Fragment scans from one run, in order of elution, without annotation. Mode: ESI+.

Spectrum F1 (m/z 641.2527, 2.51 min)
89.0605 130
133.0870 162
156.0133 75
177.1125 80
221.1370 43
271.0325 113
283.1812 27
371.2286 999
372.2315 171
373.2369 28

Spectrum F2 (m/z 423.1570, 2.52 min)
207.0547 18
233.0685 11
251.0822 26
305.1592 23
321.1241 28
363.1638 172
364.1691 37
365.1588 15
421.1687 999
423.1602 495

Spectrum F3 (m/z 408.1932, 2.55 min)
349.1841 519
350.1890 96
408.1931 999

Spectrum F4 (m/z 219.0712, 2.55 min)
126.0416 72
135.0494 93
139.0533 169
146.0431 210
155.0472 132
159.0497 172
161.0692 139
168.0558 248
190.0703 500
219.0720 999

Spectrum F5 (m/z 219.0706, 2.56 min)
139.0508 102
140.0506 50
148.0630 104
155.0504 146
161.0680 109
168.0584 200
181.0657 104
189.8310 77
190.0706 120
219.0706 999

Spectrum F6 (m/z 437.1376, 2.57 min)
194.1758 41
198.1153 41
207.0582 50
265.0942 60
379.1196 61
379.1900 44
404.9535 50
435.1682 42
435.2219 183
437.1363 999

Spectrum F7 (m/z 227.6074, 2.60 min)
139.0533 188
145.0193 240
148.0589 120
161.0659 459
163.0280 297
174.0755 72
181.0406 224
183.0780 580
205.0921 999
207.0549 487

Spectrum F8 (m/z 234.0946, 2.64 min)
126.0447 35
139.0529 107
152.0598 62
161.0667 164
168.0555 44
183.0797 184
196.0868 51
205.0924 169
207.0531 33
234.0949 999

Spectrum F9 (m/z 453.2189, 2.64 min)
393.2099 102
394.2123 23
451.2157 999
453.2178 53

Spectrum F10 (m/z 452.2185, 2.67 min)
393.2091 479
394.2168 86
395.2197 29
452.2189 999

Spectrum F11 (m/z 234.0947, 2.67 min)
146.0440 91
161.0651 122
168.0435 67
182.9047 66
183.0816 211
189.0473 99
190.0679 93
205.0958 216
214.1946 59
234.0947 999

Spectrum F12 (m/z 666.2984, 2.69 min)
131.0856 32
199.9421 33
265.0979 35
482.8930 39
503.3279 59
565.3649 45
566.3388 33
569.3142 999
570.3162 358
571.3168 62

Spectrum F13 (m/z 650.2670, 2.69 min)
227.1450 97
337.9943 100
407.9984 119
479.2355 100
486.1655 97
489.2047 107
569.2582 146
569.3149 999
570.3211 271
571.2991 122

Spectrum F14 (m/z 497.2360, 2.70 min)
126.8301 10
185.0907 10
211.1805 10
249.1239 9
263.0227 12
265.1048 9
305.0598 11
464.7740 11
495.2401 161
497.2366 999

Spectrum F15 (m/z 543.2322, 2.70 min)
207.0553 96
233.0726 94
251.0809 85
277.0956 138
321.1239 66
347.1316 53
453.2028 50
497.2252 999
498.2280 210
499.2342 61

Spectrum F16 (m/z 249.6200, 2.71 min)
145.0190 226
161.0664 384
163.0292 315
174.0752 140
183.0786 403
189.0434 259
205.0929 463
207.0548 465
227.1052 999
233.0705 400

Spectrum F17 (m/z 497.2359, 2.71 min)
437.2369 110
438.2335 21
495.1485 10
495.2409 999
497.2377 302

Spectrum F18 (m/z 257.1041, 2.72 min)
89.0587 160
139.0546 158
147.0383 253
183.0792 386
204.0741 133
205.0939 152
227.1013 177
234.0682 124
235.0901 248
257.1034 999

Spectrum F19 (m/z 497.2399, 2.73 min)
437.2366 119
438.2393 24
495.2414 999
497.2433 67

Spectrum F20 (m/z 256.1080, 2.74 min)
161.0667 94
168.0561 61
174.0750 68
183.0802 175
205.0915 170
207.0583 88
225.0894 55
227.1060 117
233.0732 64
256.1084 999

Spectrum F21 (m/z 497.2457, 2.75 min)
437.2368 102
438.2405 25
495.2418 999
497.2441 51

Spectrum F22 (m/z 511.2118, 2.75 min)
393.2103 47
451.2166 127
452.2197 34
509.1457 13
509.2215 999
511.2138 145

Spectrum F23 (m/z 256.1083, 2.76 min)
148.0590 48
152.0599 55
161.0665 210
163.0280 94
168.0582 42
183.0840 75
205.0936 204
225.0935 44
227.1037 125
256.1079 999

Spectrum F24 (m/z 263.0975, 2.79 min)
89.0599 85
159.0511 94
177.0602 92
181.0635 265
183.0810 138
203.0749 188
212.0821 96
225.0903 122
234.0928 97
263.0958 999

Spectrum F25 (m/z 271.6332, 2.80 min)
161.0661 248
163.0289 205
183.0797 242
189.0466 149
205.0934 181
207.0565 452
227.1049 456
233.0719 240
249.1192 999
251.0811 450

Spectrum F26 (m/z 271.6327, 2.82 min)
145.0190 266
161.0637 232
163.0292 188
189.0453 278
205.0912 235
207.0547 409
227.1033 320
233.0717 383
249.1194 999
251.0796 455

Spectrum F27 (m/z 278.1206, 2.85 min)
146.0422 62
163.0320 42
168.0533 83
174.0716 70
181.0621 87
183.0783 41
207.0547 42
225.0898 49
227.1071 47
278.1210 999

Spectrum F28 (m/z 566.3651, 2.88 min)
89.0606 295
133.0868 316
177.1129 150
221.1393 52
265.1652 25
547.3327 653
548.3376 152
549.3383 41
564.3592 999
566.3659 52

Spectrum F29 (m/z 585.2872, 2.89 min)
525.2897 131
526.2888 22
583.2939 999
585.2900 395

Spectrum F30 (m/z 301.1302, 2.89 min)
89.0592 278
138.0328 180
147.0378 352
160.0473 397
179.0000 159
182.0607 343
204.0728 230
205.0149 148
257.1074 154
301.1317 999

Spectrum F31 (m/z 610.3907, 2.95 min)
87.0446 31
89.0605 265
133.0868 273
177.1130 109
221.1391 32
591.3590 441
592.3627 125
593.3656 32
608.3852 999
610.3911 65

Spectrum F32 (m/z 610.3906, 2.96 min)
87.0448 28
89.0605 262
133.0868 284
177.1129 115
221.1390 40
591.3593 466
592.3622 123
593.3640 28
608.3853 999
610.3910 65

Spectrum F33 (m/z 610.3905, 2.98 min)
87.0450 34
89.0607 267
133.0866 275
177.1130 123
221.1394 27
591.3585 479
592.3620 126
593.3647 32
608.3853 999
610.3900 70

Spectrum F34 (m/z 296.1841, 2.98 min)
80.0542 51
87.0468 48
89.0605 999
102.0685 288
111.0738 83
124.0823 234
133.0867 751
155.1009 175
177.1110 236
221.1413 60

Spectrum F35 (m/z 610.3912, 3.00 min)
87.0447 30
89.0604 303
133.0868 302
177.1134 146
221.1388 39
591.3585 446
592.3618 115
593.3604 33
608.3847 999
610.3877 85

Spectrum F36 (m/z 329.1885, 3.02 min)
89.0604 999
133.0869 489
134.0908 84
144.0785 285
166.0911 411
177.1139 250
188.1040 257
210.1172 139
221.1383 66
283.1712 66

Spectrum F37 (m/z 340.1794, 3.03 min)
89.0606 39
133.0858 14
144.0793 25
177.1112 23
188.1055 13
329.6908 12
337.6707 13
338.1721 54
338.6772 17
340.1797 999

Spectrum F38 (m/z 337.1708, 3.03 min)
89.0607 126
133.0862 100
144.0782 49
166.0921 67
188.1060 65
207.0563 47
251.0807 42
315.1591 67
329.1878 80
337.1710 999

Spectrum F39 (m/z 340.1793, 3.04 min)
89.0613 41
133.0856 21
144.0783 11
177.1118 12
188.1056 8
329.6897 9
337.6730 10
338.1718 36
338.6743 20
340.1801 999

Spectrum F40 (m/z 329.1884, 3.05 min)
89.0607 999
90.0621 99
133.0871 735
144.0784 396
166.0929 519
177.1138 160
188.1034 369
210.1171 144
221.1369 65
329.1861 130

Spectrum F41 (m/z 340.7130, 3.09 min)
80.0554 165
89.0602 999
102.0687 214
124.0818 225
133.0870 790
146.0949 107
155.0999 242
177.1134 372
199.1266 100
221.1397 77

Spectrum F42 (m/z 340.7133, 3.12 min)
80.0554 180
89.0602 999
102.0685 184
124.0816 162
133.0870 848
146.0945 136
155.1005 225
177.1128 445
199.1263 80
221.1395 131

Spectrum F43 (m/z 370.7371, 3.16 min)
89.0604 999
102.0685 123
133.0868 937
155.1006 235
166.0907 132
177.1134 639
199.1267 257
221.1405 257
243.1530 136
362.2251 176

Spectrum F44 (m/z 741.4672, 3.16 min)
87.0450 76
89.0609 616
131.0708 62
133.0871 724
175.0957 63
177.1127 241
723.4391 555
724.4464 167
725.4447 47
741.4695 999

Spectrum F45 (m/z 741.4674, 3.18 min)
87.0450 117
89.0605 678
133.0869 898
134.0901 87
175.0986 84
177.1130 384
265.1664 72
723.4380 538
724.4370 193
741.4669 999

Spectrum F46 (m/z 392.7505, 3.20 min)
89.0610 999
102.0683 144
133.0869 907
155.0998 155
166.0921 137
177.1135 771
199.1268 309
221.1399 255
384.2357 172
391.1958 284

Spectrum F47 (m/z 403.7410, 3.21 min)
89.0602 999
133.0869 791
144.0787 245
166.0915 348
177.1140 354
188.1048 342
210.1167 220
232.1293 228
384.2368 289
395.2281 405

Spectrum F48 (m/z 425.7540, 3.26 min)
89.0605 999
133.0868 721
166.0914 351
177.1127 366
188.1040 307
210.1175 195
221.1387 194
232.1309 211
406.2502 241
417.2408 577

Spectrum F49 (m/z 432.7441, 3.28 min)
89.0591 598
103.0371 858
133.0877 999
166.0910 897
177.1141 611
195.0937 679
199.1259 401
210.1159 632
239.1223 427
424.2317 521

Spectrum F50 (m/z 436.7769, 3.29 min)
89.0601 939
133.0868 999
155.0967 140
166.0918 176
177.1140 510
199.1282 139
210.1176 134
221.1379 321
428.2603 175
435.2201 835

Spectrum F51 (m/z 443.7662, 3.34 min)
80.0564 165
89.0611 648
103.0389 457
133.0855 999
177.1145 620
199.1243 236
221.1403 247
243.1546 208
265.1640 201
428.2661 208

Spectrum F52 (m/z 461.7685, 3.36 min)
87.0461 177
89.0602 999
133.0867 778
144.0764 154
166.0909 298
177.1131 353
188.1038 260
199.1261 104
221.1393 189
243.1500 104

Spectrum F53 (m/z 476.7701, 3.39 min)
87.0441 432
89.0607 921
103.0412 264
133.0871 999
177.1128 551
221.1397 458
232.1279 375
457.2706 280
468.2572 282
476.7746 259

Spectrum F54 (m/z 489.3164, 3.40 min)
89.0604 975
133.0872 999
166.0921 302
177.1116 557
188.1052 321
210.1178 261
221.1392 268
480.8046 335
483.2766 298
487.2641 321

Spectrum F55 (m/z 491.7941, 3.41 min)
89.0600 770
133.0869 999
177.1140 505
188.1044 457
210.1176 234
221.1395 309
472.2904 251
483.2807 687
483.7816 251
491.7928 324

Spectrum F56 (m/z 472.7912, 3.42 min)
89.0613 804
102.0700 130
103.0423 84
124.0811 164
133.0866 999
155.0994 180
177.1140 438
199.1298 219
221.1402 322
265.1686 88

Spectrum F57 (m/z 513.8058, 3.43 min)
89.0606 999
133.0865 835
166.0905 290
177.1124 648
188.1039 241
210.1169 398
232.1332 238
502.8127 269
505.2955 997
505.7947 519

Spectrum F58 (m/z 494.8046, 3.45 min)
89.0613 581
102.0686 74
117.0906 79
133.0872 999
146.0945 77
155.0996 169
177.1134 769
199.1287 188
221.1383 189
243.1533 97

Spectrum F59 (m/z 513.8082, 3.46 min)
89.0603 876
133.0868 999
166.0913 308
177.1127 409
210.1154 191
221.1369 228
502.8164 403
505.2928 529
505.7961 259
513.8010 340

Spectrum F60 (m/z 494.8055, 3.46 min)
80.0545 130
89.0607 593
103.0406 108
124.0811 218
133.0869 999
146.0954 94
155.1002 351
177.1126 268
221.1397 276
265.1672 102

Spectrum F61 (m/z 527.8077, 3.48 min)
89.0605 833
133.0870 999
144.0775 139
166.0912 280
177.1138 472
188.1040 316
210.1207 188
221.1391 177
232.1315 148
243.1543 131

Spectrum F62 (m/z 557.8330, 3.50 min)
89.0601 647
133.0873 959
177.1118 739
221.1396 256
232.1311 288
546.8428 336
547.3502 295
549.3171 633
549.8195 412
557.8353 999

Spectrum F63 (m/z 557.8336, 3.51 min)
89.0606 923
133.0863 912
177.1126 530
221.1406 215
254.1447 346
546.8473 421
547.3439 295
549.3216 752
549.8204 453
557.8334 999

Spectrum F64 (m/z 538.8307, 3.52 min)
80.0552 129
87.0462 144
89.0607 765
102.0677 136
124.0820 235
133.0869 999
155.1010 298
177.1136 639
199.1270 264
221.1400 420

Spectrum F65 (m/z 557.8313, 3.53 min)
89.0606 999
133.0874 942
177.1123 752
188.1053 196
210.1187 276
221.1382 231
547.3422 263
549.3215 517
549.8242 239
557.8352 645

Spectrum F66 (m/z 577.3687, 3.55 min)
89.0603 696
133.0868 999
177.1135 582
232.1282 168
568.8574 538
569.3528 246
569.8582 233
571.3307 530
571.8338 209
577.3690 420

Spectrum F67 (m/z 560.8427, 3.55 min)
89.0609 617
102.0691 93
124.0805 98
133.0868 999
155.1000 163
177.1126 559
199.1266 251
221.1405 312
243.1524 83
265.1644 82

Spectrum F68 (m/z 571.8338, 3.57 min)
89.0608 633
133.0873 999
144.0794 172
177.1118 470
188.1042 360
210.1141 207
221.1373 210
232.1323 186
243.1550 174
353.2156 102

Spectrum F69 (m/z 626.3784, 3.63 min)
89.0603 421
133.0874 687
177.1146 317
199.1283 215
221.1407 163
243.1548 196
623.0307 999
623.8741 346
624.0371 330
624.3732 286

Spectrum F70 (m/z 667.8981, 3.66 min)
89.0611 339
133.0868 775
177.1125 479
656.9033 496
657.4050 301
659.3840 333
659.8856 319
665.4228 401
665.9208 430
667.9043 999

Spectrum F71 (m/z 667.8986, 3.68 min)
89.0606 518
133.0871 494
177.1126 374
221.1395 174
656.9052 281
657.4064 448
659.8835 186
665.4227 657
665.9225 551
667.9001 999

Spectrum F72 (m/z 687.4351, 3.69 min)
89.0612 465
133.0879 562
144.0753 156
177.1098 427
221.1396 137
678.9141 365
679.4247 299
679.9377 150
681.3981 233
687.4300 999

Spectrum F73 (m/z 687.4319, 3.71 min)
87.0439 466
89.0619 917
133.0877 572
177.1151 674
221.1378 398
678.9222 999
679.4297 689
679.9252 587
685.3886 378
687.4341 757

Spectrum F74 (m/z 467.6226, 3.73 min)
80.0560 155
89.0606 681
133.0856 776
155.0994 190
166.0921 219
177.1162 469
215.1288 999
221.1384 336
435.2515 257
453.2714 301

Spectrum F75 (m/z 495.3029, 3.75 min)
89.0599 999
133.0858 880
144.0779 545
177.1120 925
188.1040 539
199.1266 240
210.1167 608
221.1408 635
232.1330 237
233.7859 341

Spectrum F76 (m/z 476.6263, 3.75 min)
80.0544 128
87.0444 183
89.0606 739
102.0693 283
124.0827 375
133.0869 999
146.0939 99
155.0996 391
177.1131 794
221.1443 106

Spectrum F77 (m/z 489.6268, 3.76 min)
89.0612 487
102.0692 212
133.0871 999
144.0768 223
166.0897 165
177.1138 892
199.1245 209
210.1183 210
221.1410 447
232.1321 198

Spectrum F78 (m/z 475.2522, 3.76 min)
80.0553 142
87.0465 139
89.0607 384
102.0680 155
124.0805 200
133.0878 496
155.0997 151
177.1148 157
221.1401 154
475.2547 999

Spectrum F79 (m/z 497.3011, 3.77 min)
89.0613 846
133.0875 936
144.0779 316
166.0921 267
177.1124 857
188.1061 313
215.1287 999
221.1407 454
303.1784 266
479.2837 291

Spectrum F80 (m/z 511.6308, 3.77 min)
89.0607 233
133.0872 192
177.1130 117
188.1078 118
215.1273 999
216.1341 82
232.1225 77
303.1783 87
479.2878 188
497.2964 190

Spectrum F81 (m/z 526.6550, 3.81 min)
89.0613 510
102.0692 171
133.0869 999
144.0777 260
155.0990 178
166.0901 159
177.1121 789
199.1261 250
215.1311 355
221.1363 271

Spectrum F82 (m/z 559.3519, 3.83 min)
89.0602 88
133.0882 91
215.1289 999
216.1303 109
259.1548 124
303.1810 83
523.3112 219
524.3187 74
541.3236 152
559.3505 134

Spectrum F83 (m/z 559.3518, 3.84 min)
133.0877 126
215.1291 999
216.1324 152
259.1568 125
303.1827 106
347.2122 84
523.3127 231
541.3241 251
542.3209 91
559.3531 169

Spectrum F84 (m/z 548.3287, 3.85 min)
89.0598 999
124.0794 185
133.0848 801
155.1011 262
166.0920 212
168.1092 175
177.1124 704
188.1059 425
212.1351 175
221.1394 429

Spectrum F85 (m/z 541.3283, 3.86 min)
89.0611 260
124.0814 109
133.0872 451
144.0771 111
177.1147 191
215.1302 999
216.1311 89
221.1374 184
232.1377 89
523.3096 199

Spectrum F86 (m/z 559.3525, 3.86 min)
89.0615 176
133.0877 248
177.1125 159
188.1040 95
215.1283 999
216.1292 113
303.1846 81
523.3123 124
541.3217 162
559.3530 111

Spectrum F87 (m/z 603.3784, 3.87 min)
89.0611 79
133.0872 102
215.1293 999
216.1331 106
259.1549 154
303.1831 137
347.2081 63
567.3378 171
585.3489 161
603.3763 262

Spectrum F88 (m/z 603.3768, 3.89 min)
89.0595 58
133.0882 88
215.1291 999
216.1318 159
259.1537 138
303.1836 91
347.2083 60
567.3418 145
585.3489 129
603.3774 204

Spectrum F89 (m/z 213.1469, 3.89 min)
85.0661 83
125.9851 70
142.0897 90
162.0069 93
165.9937 150
184.1673 54
195.1324 90
203.8711 67
207.1554 67
213.1473 999

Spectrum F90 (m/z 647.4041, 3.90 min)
89.0602 93
133.0877 73
215.1290 999
216.1321 73
259.1543 135
303.1826 106
611.3658 119
629.3727 137
630.3827 57
647.4023 247

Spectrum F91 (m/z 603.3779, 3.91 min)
89.0623 137
133.0868 237
215.1284 999
216.1344 87
259.1529 143
567.3307 103
585.3531 200
586.3473 84
601.3456 102
603.3785 306

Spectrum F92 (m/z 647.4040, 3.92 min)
89.0603 117
133.0847 127
215.1287 999
216.1307 123
259.1551 210
303.1810 157
347.2040 61
611.3661 150
629.3730 165
647.4019 320

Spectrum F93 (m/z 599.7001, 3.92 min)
89.0608 705
133.0874 677
166.0916 539
177.1111 619
215.1275 999
221.1393 297
243.1550 322
259.1539 418
303.1836 450
585.3621 373

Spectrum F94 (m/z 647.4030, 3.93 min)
89.0608 74
133.0893 116
215.1288 999
216.1339 118
259.1560 176
303.1794 123
304.1850 46
611.3620 144
629.3754 203
647.4069 237

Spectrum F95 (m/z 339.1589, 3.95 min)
127.0396 103
152.1068 101
179.1160 103
233.0484 75
243.0560 70
263.0790 70
323.1888 103
337.0950 75
337.2587 73
339.1578 999

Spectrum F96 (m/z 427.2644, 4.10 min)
102.0705 98
117.0938 131
133.0858 163
177.1128 89
215.1251 192
306.1478 150
365.1550 165
424.2827 87
425.1798 816
427.2696 999

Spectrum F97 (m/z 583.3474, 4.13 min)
89.0589 225
103.0404 182
133.0848 244
177.1225 240
199.1355 823
200.1430 373
233.1953 191
251.2031 999
269.2115 370
305.2357 620

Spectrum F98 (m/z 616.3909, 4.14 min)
89.0606 284
121.1048 238
133.0847 386
177.1133 238
229.1447 999
230.1496 238
245.9393 386
317.1978 214
599.3502 320
616.3945 860

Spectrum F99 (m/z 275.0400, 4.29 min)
129.0683 147
137.9669 61
143.0899 59
155.1023 59
158.9785 999
160.9737 189
164.9988 55
170.9262 64
176.9843 59
275.0365 121

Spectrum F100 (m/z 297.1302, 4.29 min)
95.0864 125
96.0914 76
119.0485 82
163.9740 82
177.1300 94
235.1362 94
237.1066 82
281.0401 84
295.1502 125
297.1332 999

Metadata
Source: Homo sapiens
MS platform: maXis impact HD
Sample: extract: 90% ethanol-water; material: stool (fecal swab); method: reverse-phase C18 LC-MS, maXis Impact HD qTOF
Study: American Gut Phase 1 - Metabolomics
